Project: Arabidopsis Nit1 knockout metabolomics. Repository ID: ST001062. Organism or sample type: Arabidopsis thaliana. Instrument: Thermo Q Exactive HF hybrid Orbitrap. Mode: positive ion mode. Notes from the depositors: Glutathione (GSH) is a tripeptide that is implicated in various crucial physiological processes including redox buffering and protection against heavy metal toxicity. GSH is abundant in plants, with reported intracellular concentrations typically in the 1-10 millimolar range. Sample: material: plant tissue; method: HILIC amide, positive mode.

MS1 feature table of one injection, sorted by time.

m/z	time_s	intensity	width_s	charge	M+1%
109.0285	498	1.1e6	2	-	-
143.0816	498	5.3e5	3	-	-
527.1587	499	3.4e6	3	1	22
259.0815	499	2.4e6	3	1	13
462.1821	499	2.1e6	3	1	19
522.2033	499	2.0e6	2	1	23
307.1026	499	1.9e6	3	1	15
90.0356	499	1.7e6	2	-	-
347.0951	499	1.7e6	2	-	-
99.0442	499	1.7e6	2	-	-
300.1291	499	1.5e6	2	-	-
509.1481	499	1.3e6	2	-	-
90.0374	499	1.1e6	2	-	-
115.0391	499	7.2e5	2	-	-
271.0815	499	6.3e5	2	-	-
277.0920	499	5.4e5	2	-	-
432.1712	499	5.0e5	3	-	-
448.1666	499	4.4e5	3	-	-
186.0764	499	4.2e5	2	-	-
184.0735	499	2.4e6	3	-	-
263.0876	499	2.3e6	2	-	-
367.1105	499	1.4e6	6	-	-
168.0657	499	1.2e6	2	-	-
133.0608	499	7.8e5	3	-	-
204.0868	499	7.6e5	2	-	-
246.1450	499	7.2e5	2	-	-
543.1329	499	6.5e5	3	-	-
156.0769	499	6.2e5	6	-	-
340.1243	499	5.0e5	3	-	-
689.2119	499	4.6e5	2	-	-
100.1122	499	4.4e5	13	-	-
504.1926	500	1.6e6	3	1	20
252.1444	500	1.3e6	3	1	13
518.1189	500	9.0e5	3	1	22
234.0975	500	8.5e5	3	-	-
98.0602	500	6.4e5	23	-	-
124.0395	500	3.0e6	2	-	-
292.1328	500	2.3e6	3	1	13
144.0657	500	1.5e6	3	-	-
568.1877	501	3.5e6	3	1	23
130.0864	501	5.7e5	5	-	-
128.0707	501	7.6e5	12	-	-
165.0871	501	5.2e5	6	-	-
354.0789	502	1.1e6	3	-	-
216.0667	502	1.2e6	3	-	-
61.0399	502	8.2e5	46	-	-
402.1796	502	6.2e5	3	-	-
195.0689	502	5.6e5	3	-	-
395.0778	502	4.5e5	3	-	-
293.1168	502	3.5e6	2	1	13
118.0863	502	3.1e6	15	-	-
146.1653	502	2.2e6	9	1	7
245.1134	502	1.9e6	2	1	9
379.1037	502	1.5e6	3	1	17
540.1928	502	1.3e6	2	1	21
232.0406	502	7.7e5	3	-	-
233.0635	502	6.1e5	7	-	-
74.0965	503	3.8e6	10	-	-
153.0758	503	3.1e6	3	1	5
315.1288	503	1.4e6	3	1	13
117.0547	503	9.7e5	3	-	-
233.1861	503	6.4e5	6	-	-
84.2758	503	5.0e5	2	-	-
214.1007	504	5.2e5	6	-	-
174.0763	504	1.4e6	3	1	7
77.0389	504	6.2e5	12	-	-
214.1020	504	6.2e5	4	-	-
106.0500	504	5.8e5	2	-	-
259.1477	504	5.0e5	6	-	-
249.1083	504	4.9e5	4	-	-
213.0848	505	8.2e5	3	-	-
229.0587	505	4.3e5	3	-	-
131.1292	505	2.1e6	5	-	-
188.0354	505	5.8e5	2	-	-
192.0868	505	5.6e5	2	-	-
175.1191	506	3.5e6	12	1	7
187.1079	506	1.6e6	2	-	-
227.1005	506	1.2e6	2	-	-
243.0744	506	8.5e5	2	-	-
351.0689	506	4.9e5	1	-	-
180.0690	506	3.4e6	2	-	-
128.1183	506	1.5e6	2	-	-
146.1420	506	1.2e6	2	-	-
116.0707	506	1.1e6	6	-	-
114.1027	506	6.0e5	2	-	-
335.0953	506	5.7e5	2	-	-
191.0404	506	4.5e5	1	-	-
198.1239	507	4.8e5	2	-	-
269.0398	507	3.1e6	4	-	-
285.0140	507	1.1e6	2	-	-
98.9840	507	9.1e5	2	-	-
537.0726	507	5.1e5	2	-	-
171.0765	507	2.0e6	4	-	-
263.2508	507	9.7e5	3	-	-
129.0659	507	9.3e5	4	-	-
402.2478	507	5.2e5	2	-	-
125.0003	508	1.8e6	3	-	-
156.1496	508	1.7e6	3	-	-
526.1428	508	1.4e6	3	-	-
149.2801	508	8.0e5	3	-	-
64.7769	508	7.5e5	3	-	-
64.7780	508	5.5e5	3	-	-
102.0551	508	2.6e6	4	-	-
216.0963	508	1.6e6	2	-	-
134.0752	508	1.2e6	2	-	-
253.1173	508	1.1e6	4	-	-
144.9211	508	9.9e5	3	-	-
88.0696	508	6.8e5	5	-	-
293.1458	509	2.7e6	4	-	-
185.0324	509	3.1e6	5	-	-
296.0661	509	2.4e6	5	-	-
151.1015	509	1.6e6	3	-	-
259.2550	509	1.1e6	3	-	-
256.9730	509	1.1e6	3	-	-
147.5683	509	8.6e5	4	-	-
146.5871	509	8.1e5	5	-	-
89.0759	509	7.6e5	4	-	-
147.0675	510	2.4e6	6	-	-
356.1194	510	7.7e5	2	-	-
315.1278	510	6.6e5	5	-	-
151.0479	510	5.9e5	2	-	-
361.0744	510	1.5e6	2	-	-
102.1278	510	1.1e6	59	-	-
485.1616	510	8.2e5	2	-	-
190.1188	510	6.1e5	3	-	-
377.0485	510	4.8e5	3	-	-
337.1107	511	5.2e5	5	-	-
344.0914	511	2.9e6	4	1	13
278.1169	511	7.1e5	2	-	-
323.1313	512	1.2e6	3	-	-
230.1866	512	9.7e5	2	-	-
207.0977	512	5.5e5	5	-	-
189.0871	512	4.3e5	5	-	-
375.0987	512	3.4e6	3	1	9
141.0005	512	2.1e6	68	-	-
61.0399	512	1.6e6	5	-	-
134.0560	512	1.1e6	3	-	-
214.0776	512	9.0e5	12	-	-
214.0803	512	6.6e5	5	-	-
77.0390	512	6.2e5	3	-	-
259.1476	512	4.6e5	5	-	-
215.0179	513	3.8e6	4	1	3
244.1294	513	1.5e6	2	-	-
279.1191	513	1.3e6	4	1	7
221.1135	513	6.5e5	2	-	-
172.0718	513	5.5e5	2	-	-
219.0978	514	1.3e6	3	-	-
221.0259	514	6.0e5	4	-	-
144.9824	514	5.8e5	11	-	-
222.0975	514	8.6e5	4	-	-
156.1133	514	7.7e5	17	-	-
92.0370	514	6.2e5	7	-	-
204.0869	514	5.9e5	6	-	-
255.0591	514	5.3e5	2	-	-
83.0605	514	4.3e5	11	-	-
118.0864	515	3.1e6	10	-	-
185.0325	515	2.6e6	2	-	-
305.1347	515	2.3e6	3	1	13
309.0586	515	1.9e6	3	1	12
77.0389	515	5.1e5	2	-	-
309.1161	515	4.2e5	3	-	-
98.0238	516	7.4e5	3	-	-
265.1146	516	3.8e6	3	1	9
74.0237	516	1.5e6	4	-	-
214.1020	516	7.4e5	4	-	-
184.0735	517	3.2e6	8	1	3
134.0580	517	2.5e6	4	-	-
70.0289	517	1.2e6	4	-	-
156.0401	517	4.8e5	4	-	-
318.0261	517	4.4e5	4	-	-
132.6395	517	4.4e5	3	-	-
475.1776	517	4.2e5	3	-	-
365.1058	517	4.0e6	4	1	15
156.0768	517	1.5e6	14	-	-
322.1071	517	5.2e5	3	-	-
381.0797	518	1.3e6	5	1	14
382.1223	518	6.3e5	2	-	-
74.0965	518	3.1e6	6	-	-
177.0249	518	1.8e6	4	-	-
150.0762	518	7.3e5	4	-	-
280.1143	518	5.9e5	2	-	-
147.5658	519	7.8e5	3	-	-
153.0918	519	1.2e6	3	-	-
145.8846	519	9.5e5	3	-	-
150.2854	519	9.3e5	3	-	-
148.5571	519	8.1e5	3	-	-
86.0570	519	4.8e5	2	-	-
133.0685	519	3.0e6	3	-	-
87.0633	519	1.2e6	3	-	-
150.0730	519	1.0e6	3	-	-
85.0285	519	1.0e6	3	-	-
145.8826	519	9.4e5	3	-	-
105.0740	519	8.8e5	2	-	-
150.2875	519	8.5e5	3	-	-
218.1138	519	7.1e5	3	-	-
295.1139	519	5.8e5	3	-	-
149.0576	520	3.0e6	3	-	-
131.0340	520	1.5e6	3	-	-
152.0317	520	6.2e5	3	-	-
124.0394	520	2.1e6	3	-	-
